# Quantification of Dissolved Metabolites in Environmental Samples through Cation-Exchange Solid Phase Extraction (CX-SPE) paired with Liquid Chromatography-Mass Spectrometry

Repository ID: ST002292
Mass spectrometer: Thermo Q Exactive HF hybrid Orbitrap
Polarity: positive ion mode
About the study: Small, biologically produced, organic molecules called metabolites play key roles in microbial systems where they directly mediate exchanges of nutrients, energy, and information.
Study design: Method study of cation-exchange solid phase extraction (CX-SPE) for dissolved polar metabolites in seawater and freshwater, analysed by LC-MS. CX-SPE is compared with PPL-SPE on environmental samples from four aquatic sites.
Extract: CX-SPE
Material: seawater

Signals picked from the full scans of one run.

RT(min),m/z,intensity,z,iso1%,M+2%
7.42,170.092,2.0e4,-,-,-
7.42,245.150,1.8e4,-,-,-
7.44,232.062,4.7e4,-,-,-
7.44,328.136,4.5e4,-,-,-
7.44,391.190,3.3e4,-,-,-
7.44,215.103,3.0e4,-,-,-
7.44,340.619,3.0e4,-,-,-
7.44,399.972,2.6e4,-,-,-
7.44,551.210,2.5e4,2,92,-
7.44,100.087,2.4e4,-,-,-
7.44,145.097,2.4e4,-,-,-
7.44,226.108,2.3e4,-,-,-
7.44,167.082,2.2e4,-,-,-
7.44,180.113,1.8e4,-,-,-
7.45,214.126,6.0e4,-,-,-
7.45,146.081,5.3e4,-,-,-
7.45,245.079,3.2e4,-,-,-
7.45,128.107,3.0e4,-,-,-
7.45,616.263,2.9e4,-,-,-
7.45,178.986,2.5e4,-,-,-
7.45,135.044,2.5e4,-,-,-
7.45,239.149,2.4e4,-,-,-
7.45,139.098,2.2e4,-,-,-
7.45,215.088,2.2e4,-,-,-
7.45,150.091,2.1e4,-,-,-
7.45,192.123,2.0e4,-,-,-
7.45,77.039,1.9e4,-,-,-
7.45,102.067,1.9e4,-,-,-
7.45,235.108,1.8e4,-,-,-
7.47,111.044,4.0e4,-,-,-
7.47,168.063,3.6e4,-,-,-
7.47,352.047,2.8e4,-,-,-
7.47,103.956,2.2e4,-,-,-
7.47,112.040,2.1e4,-,-,-
7.47,225.123,2.0e4,-,-,-
7.47,182.081,1.7e4,-,-,-
7.48,104.969,5.0e4,-,-,-
7.48,368.601,4.2e4,-,-,-
7.48,154.086,2.6e4,-,-,-
7.48,456.156,2.4e4,-,-,-
7.48,285.181,2.3e4,-,-,-
7.50,474.144,8.1e4,-,-,-
7.50,152.071,5.9e4,-,-,-
7.50,211.294,4.0e4,-,-,-
7.50,202.993,3.7e4,-,-,-
7.50,212.901,3.5e4,-,-,-
7.50,252.138,3.5e4,-,-,-
7.50,184.170,2.8e4,-,-,-
7.50,243.134,2.6e4,-,-,-
7.50,251.223,2.5e4,-,-,-
7.50,224.092,2.4e4,-,-,-
7.50,162.103,2.2e4,-,-,-
7.50,540.535,2.0e4,-,-,-
7.50,149.014,1.7e4,-,-,-
7.51,505.120,6.0e4,-,-,-
7.51,109.040,4.8e4,-,-,-
7.51,279.159,3.0e4,-,-,-
7.51,371.229,2.7e4,-,-,-
7.51,179.064,2.3e4,-,-,-
7.51,85.040,1.9e4,-,-,-
7.53,137.071,1.7e4,-,-,-
7.55,140.034,4.3e4,-,-,-
7.55,96.058,3.1e4,-,-,-
7.55,67.030,2.2e4,-,-,-
7.55,318.170,2.1e4,-,-,-
7.56,150.965,5.1e4,-,-,-
7.56,136.994,5.1e4,-,-,-
7.56,135.011,3.4e4,-,-,-
7.58,100.937,1.1e5,-,-,-
7.58,105.045,1.1e5,-,-,-
7.58,127.050,7.7e4,-,-,-
7.58,613.246,5.7e4,-,-,-
7.58,658.250,3.1e4,-,-,-
7.58,198.186,3.0e4,-,-,-
7.58,659.288,2.5e4,-,-,-
7.58,143.118,2.4e4,-,-,-
7.59,185.067,4.2e4,-,-,-
7.59,123.056,3.9e4,-,-,-
7.59,106.948,3.9e4,-,-,-
7.59,580.687,3.6e4,-,-,-
7.59,102.055,2.6e4,-,-,-
7.59,160.108,2.3e4,-,-,-
7.59,145.995,2.0e4,-,-,-
7.61,489.045,8.8e4,-,-,-
7.61,615.262,8.5e4,-,-,-
7.61,396.169,4.6e4,-,-,-
7.61,227.228,4.4e4,-,-,-
7.61,90.916,4.1e4,-,-,-
7.61,281.150,3.9e4,-,-,-
7.61,572.134,2.7e4,-,-,-
7.61,580.190,2.4e4,-,-,-
7.61,82.053,1.8e4,-,-,-
7.63,467.147,5.4e4,-,-,-
7.63,641.146,4.6e4,-,-,-
7.63,163.001,4.6e4,-,-,-
7.63,216.095,4.5e4,-,-,-
7.63,543.155,3.9e4,-,-,-
7.63,466.990,3.8e4,-,-,-
7.63,437.611,3.8e4,-,-,-
7.63,369.102,3.7e4,-,-,-
7.64,115.948,1.1e5,-,-,-
7.64,105.045,8.6e4,-,-,-
7.64,180.379,7.3e4,-,-,-
7.64,181.647,6.9e4,-,-,-
7.64,445.667,6.9e4,-,-,-
7.64,550.709,6.1e4,-,-,-
7.64,430.058,6.0e4,-,-,-
7.64,439.211,4.4e4,-,-,-
7.64,329.280,4.0e4,-,-,-
7.64,136.097,3.4e4,-,-,-
7.64,131.163,3.0e4,-,-,-
7.64,430.021,2.9e4,-,-,-
7.64,109.102,2.8e4,-,-,-
7.64,226.210,2.4e4,-,-,-
7.64,164.107,2.3e4,-,-,-
7.66,579.277,4.1e4,-,-,-
7.66,313.996,3.0e4,-,-,-
7.66,90.055,2.5e4,-,-,-
7.66,411.260,2.4e4,-,-,-
7.66,361.016,2.1e4,-,-,-
7.66,312.144,1.9e4,-,-,-
7.67,78.956,3.0e4,-,-,-
7.67,142.123,2.4e4,-,-,-
7.69,410.374,6.7e4,-,-,-
7.69,336.326,6.6e4,-,-,-
7.69,218.970,5.9e4,-,-,-
7.69,291.112,5.7e4,-,-,-
7.69,449.338,5.7e4,-,-,-
7.69,521.216,3.1e4,-,-,-
7.69,216.066,2.9e4,-,-,-
7.69,158.118,2.8e4,-,-,-
7.69,335.158,2.5e4,-,-,-
7.69,252.940,2.1e4,-,-,-
7.69,475.297,2.0e4,-,-,-
7.69,540.535,1.9e4,-,-,-
7.69,138.969,1.8e4,-,-,-
7.70,425.178,5.8e4,-,-,-
7.70,98.091,3.8e4,-,-,-
7.70,123.742,3.3e4,-,-,-
7.70,94.053,2.5e4,-,-,-
7.70,113.084,2.4e4,-,-,-
7.70,318.170,2.2e4,-,-,-
7.72,385.197,4.4e4,-,-,-
7.72,340.619,3.8e4,-,-,-
7.72,358.162,2.9e4,-,-,-
7.72,453.190,2.7e4,-,-,-
7.72,427.155,2.7e4,-,-,-
7.72,153.077,2.6e4,-,-,-
7.72,199.127,2.5e4,-,-,-
7.72,153.066,2.4e4,-,-,-
7.72,397.398,2.2e4,-,-,-
7.72,317.171,2.2e4,-,-,-
7.73,62.073,8.7e4,-,-,-
7.73,139.988,2.7e4,-,-,-
7.73,506.206,2.1e4,-,-,-
7.75,124.460,3.3e4,-,-,-
7.75,222.113,3.1e4,-,-,-
7.75,580.687,2.8e4,-,-,-
7.75,137.071,2.3e4,-,-,-
7.75,244.133,2.2e4,-,-,-
7.75,124.202,1.9e4,-,-,-
7.75,304.176,1.8e4,-,-,-
7.76,141.066,9.4e4,-,-,-
7.76,181.150,5.4e4,-,-,-
7.76,406.203,3.2e4,-,-,-
7.76,170.100,2.7e4,-,-,-
7.76,492.237,1.8e4,-,-,-
7.78,105.045,1.1e5,-,-,-
7.78,209.154,2.7e4,-,-,-
7.78,313.144,2.5e4,-,-,-
7.78,170.027,2.2e4,-,-,-
7.78,226.211,2.0e4,-,-,-
7.80,125.110,2.9e4,-,-,-
7.80,204.124,2.5e4,-,-,-
7.80,170.165,2.1e4,-,-,-
7.80,98.061,2.1e4,-,-,-
7.80,168.066,2.0e4,-,-,-
7.80,92.071,1.7e4,-,-,-
7.80,294.206,1.4e4,-,-,-
7.81,714.211,2.8e4,-,-,-
7.81,136.971,1.8e4,-,-,-
7.81,176.092,1.6e4,-,-,-
7.83,120.081,2.8e4,-,-,-
7.83,680.995,2.4e4,-,-,-
7.83,239.149,2.2e4,-,-,-
7.83,411.261,2.2e4,-,-,-
7.84,70.066,9.1e4,-,-,-
7.84,96.056,7.0e4,-,-,-
7.84,112.062,5.4e4,-,-,-
7.84,126.078,4.1e4,-,-,-
7.84,474.646,2.9e4,-,-,-
7.84,456.156,2.6e4,-,-,-
7.84,108.045,2.2e4,-,-,-
7.84,269.035,2.0e4,-,-,-
7.84,280.121,2.0e4,-,-,-
7.84,135.044,1.9e4,-,-,-
7.84,156.102,1.8e4,-,-,-
7.84,85.051,1.7e4,-,-,-
7.86,103.956,2.3e4,-,-,-
7.86,108.056,2.1e4,-,-,-
7.86,164.107,2.0e4,-,-,-
7.86,70.041,2.0e4,-,-,-
7.86,155.082,1.6e4,-,-,-
7.87,105.045,1.1e5,-,-,-
7.87,136.022,6.4e4,-,-,-
7.87,120.056,3.5e4,-,-,-
7.87,137.107,2.7e4,-,-,-
7.87,121.076,2.3e4,-,-,-
7.87,521.217,2.3e4,-,-,-
7.87,229.199,1.9e4,-,-,-
7.87,453.190,1.9e4,-,-,-
7.87,150.091,1.7e4,-,-,-
7.87,298.176,1.6e4,-,-,-
7.89,657.255,4.0e4,-,-,-
7.89,122.060,2.7e4,-,-,-
7.89,422.203,1.9e4,-,-,-
7.89,136.076,1.9e4,-,-,-
7.89,227.175,1.8e4,-,-,-
7.89,208.170,1.7e4,-,-,-
7.89,182.118,1.6e4,-,-,-
7.91,155.054,5.8e4,-,-,-
7.91,91.042,2.4e4,-,-,-
7.91,314.018,2.3e4,-,-,-
7.91,403.234,2.1e4,-,-,-
7.91,198.149,2.0e4,-,-,-
7.91,113.084,2.0e4,-,-,-
7.91,102.055,1.8e4,-,-,-
7.92,61.068,2.5e4,-,-,-
7.92,109.102,2.1e4,-,-,-
7.92,244.134,2.0e4,-,-,-
7.92,89.108,1.6e4,-,-,-
7.94,103.087,1.1e5,-,-,-
7.94,84.081,2.1e4,-,-,-
7.95,166.108,9.7e4,-,-,-
7.95,353.207,2.7e4,-,-,-
7.95,113.046,2.4e4,-,-,-
7.95,68.050,2.1e4,-,-,-
7.95,144.081,1.8e4,-,-,-
7.95,140.107,1.5e4,-,-,-
7.97,108.081,2.0e4,-,-,-
7.97,174.112,1.8e4,-,-,-
7.97,351.991,1.6e4,-,-,-
7.97,101.108,1.5e4,-,-,-
7.98,133.064,3.4e4,-,-,-
7.98,448.164,2.6e4,-,-,-
7.98,217.089,2.3e4,-,-,-
7.98,162.103,2.0e4,-,-,-
7.98,98.985,2.0e4,-,-,-
7.98,86.097,1.9e4,-,-,-
8.00,349.994,2.4e4,-,-,-
8.00,189.020,2.3e4,-,-,-
8.00,220.133,2.2e4,-,-,-
8.00,115.050,1.9e4,-,-,-
8.01,551.210,3.1e4,-,-,-
8.01,352.047,2.8e4,-,-,-
8.01,100.087,2.6e4,-,-,-
8.01,714.211,2.5e4,-,-,-
8.03,105.045,1.0e5,-,-,-
8.03,138.137,4.0e4,-,-,-
8.03,127.062,2.1e4,-,-,-
8.03,580.189,1.8e4,-,-,-
8.03,297.160,1.8e4,-,-,-
8.03,563.079,1.7e4,-,-,-
8.03,316.188,1.6e4,-,-,-
8.05,504.124,4.6e4,-,-,-
8.05,100.051,3.8e4,-,-,-
8.05,141.034,3.5e4,-,-,-
8.05,96.078,2.7e4,-,-,-
8.05,170.081,2.6e4,-,-,-
8.05,158.081,2.5e4,-,-,-
8.05,561.082,2.4e4,-,-,-
8.05,169.097,2.1e4,-,-,-
8.05,114.055,1.8e4,-,-,-
8.05,194.129,1.7e4,-,-,-
8.05,268.155,1.7e4,-,-,-
8.05,371.229,1.7e4,-,-,-
8.06,93.138,3.6e4,-,-,-
8.06,98.090,2.6e4,-,-,-
8.06,278.903,1.8e4,-,-,-
8.06,170.165,1.7e4,-,-,-
8.06,394.190,1.5e4,-,-,-
8.08,579.688,3.5e4,-,-,-
8.08,580.687,2.8e4,-,-,-
8.08,313.996,2.7e4,-,-,-
8.08,179.064,2.5e4,-,-,-
8.08,198.186,2.1e4,-,-,-
8.08,152.071,2.0e4,-,-,-
8.08,252.025,1.9e4,-,-,-
8.08,463.137,1.8e4,-,-,-
8.08,108.045,1.7e4,-,-,-
8.08,398.579,1.5e4,-,-,-
8.08,245.150,1.4e4,-,-,-
8.09,461.139,1.1e5,-,-,-
8.09,93.045,5.3e4,-,-,-
8.09,193.002,2.5e4,-,-,-
8.09,235.108,1.7e4,-,-,-
8.09,143.118,1.5e4,-,-,-
8.11,181.097,2.5e4,-,-,-
8.11,140.057,1.7e4,-,-,-
8.12,210.113,2.9e4,-,-,-
8.12,257.165,2.1e4,-,-,-
8.12,590.064,2.1e4,-,-,-
8.12,239.149,1.9e4,-,-,-
8.12,82.945,1.9e4,-,-,-
8.12,161.092,1.5e4,-,-,-
8.14,164.107,1.8e4,-,-,-
8.15,121.029,2.7e4,-,-,-
8.15,121.040,2.5e4,-,-,-
8.15,658.250,2.5e4,-,-,-
8.15,275.104,2.3e4,-,-,-
8.15,462.143,2.3e4,-,-,-
8.15,114.055,1.9e4,-,-,-
8.15,453.190,1.9e4,-,-,-
8.17,578.275,1.1e5,-,-,-
8.17,475.143,4.8e4,-,-,-
8.17,524.216,4.0e4,-,-,-
8.17,252.940,2.3e4,-,-,-
8.17,227.230,2.1e4,-,-,-
8.17,84.045,2.1e4,-,-,-
8.17,98.985,2.1e4,-,-,-
8.17,225.123,1.8e4,-,-,-
8.17,91.042,1.8e4,-,-,-
8.17,174.113,1.7e4,-,-,-
8.17,173.071,1.6e4,-,-,-
8.17,156.102,1.6e4,-,-,-
8.17,141.102,1.5e4,-,-,-
8.19,174.124,2.8e4,-,-,-
8.19,150.113,2.3e4,-,-,-
8.19,170.118,2.2e4,-,-,-
8.19,88.022,1.8e4,-,-,-
8.19,153.102,1.8e4,-,-,-
8.19,132.056,1.4e4,-,-,-
8.20,132.066,2.2e4,-,-,-
8.20,142.123,2.1e4,-,-,-
8.20,157.134,1.9e4,-,-,-
8.20,196.108,1.9e4,-,-,-
8.20,110.080,1.9e4,-,-,-
8.20,318.300,1.5e4,-,-,-
8.22,452.322,1.8e4,-,-,-
8.23,315.158,3.7e4,-,-,-
8.23,401.248,2.8e4,-,-,-
8.23,244.118,2.2e4,-,-,-
8.23,224.092,1.9e4,-,-,-
8.23,232.137,1.8e4,-,-,-
8.23,189.074,1.8e4,-,-,-
8.23,312.144,1.8e4,-,-,-
8.25,760.158,2.4e4,-,-,-
8.25,109.102,2.0e4,-,-,-
8.25,226.211,1.8e4,-,-,-
8.25,394.234,1.6e4,-,-,-
8.25,212.164,1.5e4,-,-,-
8.26,549.071,1.0e5,-,-,-
8.26,337.983,9.5e4,-,-,-
8.26,130.061,3.4e4,-,-,-
8.26,411.261,2.2e4,-,-,-
8.26,371.229,1.8e4,-,-,-
8.26,113.046,1.7e4,-,-,-
8.28,548.073,5.6e4,-,-,-
8.28,299.160,4.1e4,-,-,-
8.28,616.264,2.3e4,-,-,-
8.28,68.050,1.9e4,-,-,-
8.28,220.133,1.6e4,-,-,-
8.28,403.234,1.6e4,-,-,-
8.30,602.662,3.4e4,-,-,-
8.30,650.979,2.6e4,-,-,-
8.30,243.134,2.2e4,-,-,-
8.30,198.186,2.2e4,-,-,-
8.30,285.182,1.9e4,-,-,-
8.30,170.027,1.6e4,-,-,-
8.31,335.986,1.0e5,-,-,-
8.31,547.073,9.5e4,-,-,-
8.31,126.895,8.4e4,-,-,-
8.31,124.898,7.7e4,-,-,-
8.31,251.223,3.2e4,-,-,-
8.31,154.086,2.0e4,-,-,-
8.31,149.060,1.8e4,-,-,-
8.31,188.092,1.6e4,-,-,-
8.33,497.119,5.0e4,2,38,-
8.33,439.891,3.5e4,-,-,-
8.33,128.071,2.7e4,-,-,-
8.33,550.073,2.2e4,-,-,-
8.33,758.161,2.2e4,-,-,-
8.33,146.118,2.1e4,-,-,-
8.33,202.108,2.0e4,-,-,-
8.33,659.287,1.8e4,-,-,-
8.33,326.160,1.7e4,-,-,-
8.33,196.080,1.5e4,-,-,-
8.34,496.119,4.2e4,-,-,-
8.34,391.574,2.4e4,-,-,-
8.34,158.097,1.5e4,-,-,-
8.36,105.045,8.9e4,-,-,-
8.36,226.108,2.5e4,-,-,-
8.36,448.194,2.2e4,-,-,-
8.36,335.158,1.9e4,-,-,-
8.36,252.123,1.7e4,-,-,-
8.36,540.535,1.6e4,-,-,-
8.36,142.080,1.5e4,-,-,-
8.36,161.092,1.5e4,-,-,-
8.37,133.064,3.0e4,-,-,-
8.37,399.347,2.4e4,-,-,-
